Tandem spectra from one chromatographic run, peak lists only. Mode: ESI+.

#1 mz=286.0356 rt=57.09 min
54.9110,30.1 68.9570,75.8 99.0090,60.8 111.1250,44.1 124.8760,21.7 160.9430,31.7
161.9390,100.0 171.9680,26.9 218.0520,47.5 269.0171,35.4

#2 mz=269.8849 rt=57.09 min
54.9100,49.4 55.8920,18.2 56.9820,19.1 99.0830,100.0 100.0000,61.5 198.1040,13.1
200.1130,23.4 217.8650,15.3 227.7980,15.7 228.2290,59.3

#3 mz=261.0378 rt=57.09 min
56.9681,13.1 144.9011,56.5 160.8940,41.1 161.9910,35.9 163.0150,100.0 178.9461,12.8
216.9171,40.1 217.9390,46.0 219.0341,80.5 245.1641,10.9

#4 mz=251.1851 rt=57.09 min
56.9240,23.8 59.0270,100.0 59.9861,25.2 139.9010,24.7 148.9230,23.8 154.0300,22.1
196.0530,70.7 198.0230,23.4 207.9970,52.1 233.9680,28.1

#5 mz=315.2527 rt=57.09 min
54.9650,100.0 56.9680,48.5 81.0840,63.6 82.9910,38.4 102.1350,41.9 121.0451,56.6
216.0481,76.2 226.8801,47.8 255.9961,38.9 259.8880,44.8

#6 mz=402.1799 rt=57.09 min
71.0530,70.2 84.9680,28.0 99.0380,46.9 149.0010,78.1 223.1740,41.9 224.9970,31.8
225.9800,59.6 226.9990,100.0 298.3340,29.6 301.9230,36.0

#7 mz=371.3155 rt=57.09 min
72.9840,90.2 90.9540,97.5 111.0571,38.3 128.9760,30.5 129.9741,31.4 148.8741,27.0
285.1120,53.8 287.0670,100.0 355.1311,29.4 357.0770,59.8

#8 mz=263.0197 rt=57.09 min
105.1411,8.4 140.0651,26.9 161.9590,41.8 162.9320,11.6 172.0901,12.0 218.0770,44.8
218.8531,9.1 219.8420,14.9 222.0640,100.0 245.9170,10.3

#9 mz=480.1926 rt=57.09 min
151.0150,63.0 222.8570,80.5 225.0710,65.6 227.0680,95.2 241.1240,100.0 299.0531,78.6
301.1820,77.9 354.8971,40.6 356.9971,38.7 373.0010,54.9

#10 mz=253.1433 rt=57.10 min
56.9761,55.7 95.1060,21.0 96.9760,23.1 99.0720,100.0 119.0630,19.1 123.0370,40.5
141.0990,47.7 179.0620,36.7 197.0981,87.7 229.0370,24.2

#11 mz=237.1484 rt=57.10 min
58.9560,100.0 95.0810,38.3 104.9980,34.8 107.0920,48.5 145.0551,28.8 149.0710,29.7
161.1310,50.4 177.1320,38.3 191.1171,34.3 219.1840,31.2

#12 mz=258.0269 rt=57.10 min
57.0360,77.0 58.0800,100.0 82.9800,39.1 111.9960,64.4 114.0970,34.0 123.1551,71.2
176.1210,34.9 216.1050,59.0 217.0361,45.1 230.0020,32.7

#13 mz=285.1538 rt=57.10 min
57.0350,14.1 98.9480,24.4 116.8520,17.3 142.0461,17.3 159.8750,100.0 170.0240,20.2
216.0300,45.7 234.0680,19.7 244.0310,18.9 268.9290,24.0

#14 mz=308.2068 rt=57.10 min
101.0261,100.0 110.9730,8.6 115.0160,9.2 120.9200,15.4 122.0220,13.2 129.0800,12.3
159.9400,9.7 162.9130,9.2 168.1490,8.6 290.9610,9.2

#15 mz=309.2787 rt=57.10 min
56.9341,10.1 58.9551,100.0 95.0331,3.5 117.0950,5.5 122.8310,3.1 175.0470,3.7

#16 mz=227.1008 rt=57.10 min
54.9250,100.0 72.9311,19.4 83.1021,53.0 84.9680,6.1 100.1180,3.2 209.0931,4.8

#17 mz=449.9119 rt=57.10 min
73.0150,13.4 99.0230,100.0 208.8481,22.4 210.9740,38.3 284.8791,18.2 318.9170,12.7
320.9850,28.2 355.0291,37.6 363.8010,11.0 432.7760,17.7

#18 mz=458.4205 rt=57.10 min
70.9620,63.6 123.1091,67.1 134.9100,63.6 145.1360,100.0 152.9211,48.9 181.1341,72.7
199.1430,61.2 203.0991,73.5 315.1180,50.4 337.9170,52.5

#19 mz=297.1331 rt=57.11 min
54.9851,18.5 56.9701,18.5 72.9540,22.2 81.0320,14.2 91.0051,24.2 224.9470,34.6
226.1040,17.3 226.9671,100.0 228.9451,13.0 280.9231,10.7

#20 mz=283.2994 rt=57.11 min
54.9100,10.0 88.0380,37.4 142.0491,100.0

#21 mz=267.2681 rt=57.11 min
56.9540,81.5 68.9940,42.3 81.1061,48.9 84.8730,92.0 95.0810,39.9 99.0031,87.2
109.0900,47.1 159.0430,35.1 244.0200,100.0 249.2001,69.6

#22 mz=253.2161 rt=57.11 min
56.9890,51.0 81.0500,19.2 85.0140,24.8 95.0890,31.7 97.0410,20.8 98.9800,100.0
140.9790,68.6 179.1140,29.9 197.0730,75.6 228.9430,20.1

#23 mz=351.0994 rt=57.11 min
101.0880,14.8 200.2331,3.1 209.9650,7.8 228.0370,100.0 246.0120,4.8 262.8480,3.3
333.0121,3.1

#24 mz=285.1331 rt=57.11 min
88.0670,19.3 99.0240,30.9 116.9390,14.0 142.0870,34.7 143.0910,26.5 144.0551,31.8
159.9991,100.0 170.0930,24.2 216.0020,55.9 268.9620,19.6

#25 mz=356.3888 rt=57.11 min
71.0530,13.2 73.0820,78.1 85.0041,31.5 90.9920,100.0 225.0121,11.8 269.8220,19.9
284.7600,16.0 285.0880,30.8 285.7860,51.4 286.1390,44.2

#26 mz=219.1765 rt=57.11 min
73.0220,96.2 74.9560,5.8 91.0810,100.0 95.0780,8.6 105.0380,3.8 137.0770,4.7
161.1130,4.0 179.0600,5.8 207.0551,5.5

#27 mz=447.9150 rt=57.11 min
99.0450,100.0 148.9700,45.9 209.0570,45.2 318.8450,34.5 320.8580,40.5 343.0060,43.0
359.9590,63.3 360.9611,41.2 362.0121,98.8 430.9160,42.0

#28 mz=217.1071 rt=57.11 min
77.0581,18.9 95.0510,100.0 100.0790,3.0 105.0301,14.3 140.9471,31.3 201.0430,3.0
203.1080,4.0

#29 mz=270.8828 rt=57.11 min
54.9130,23.7 68.9571,12.2 88.0680,45.0 99.0250,29.4 130.0941,43.0 142.0990,71.4
197.0710,15.6 198.8201,15.8 202.1260,13.5 228.8881,100.0

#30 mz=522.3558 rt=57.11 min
138.9280,17.4 146.0640,16.1 184.1330,98.8 187.0400,15.1 344.3621,18.8 378.3021,22.9
434.9471,20.3 504.0500,15.6 504.5401,53.9 522.3540,100.0

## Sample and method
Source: Homo sapiens
MS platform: Orbitrap Eclipse
Sample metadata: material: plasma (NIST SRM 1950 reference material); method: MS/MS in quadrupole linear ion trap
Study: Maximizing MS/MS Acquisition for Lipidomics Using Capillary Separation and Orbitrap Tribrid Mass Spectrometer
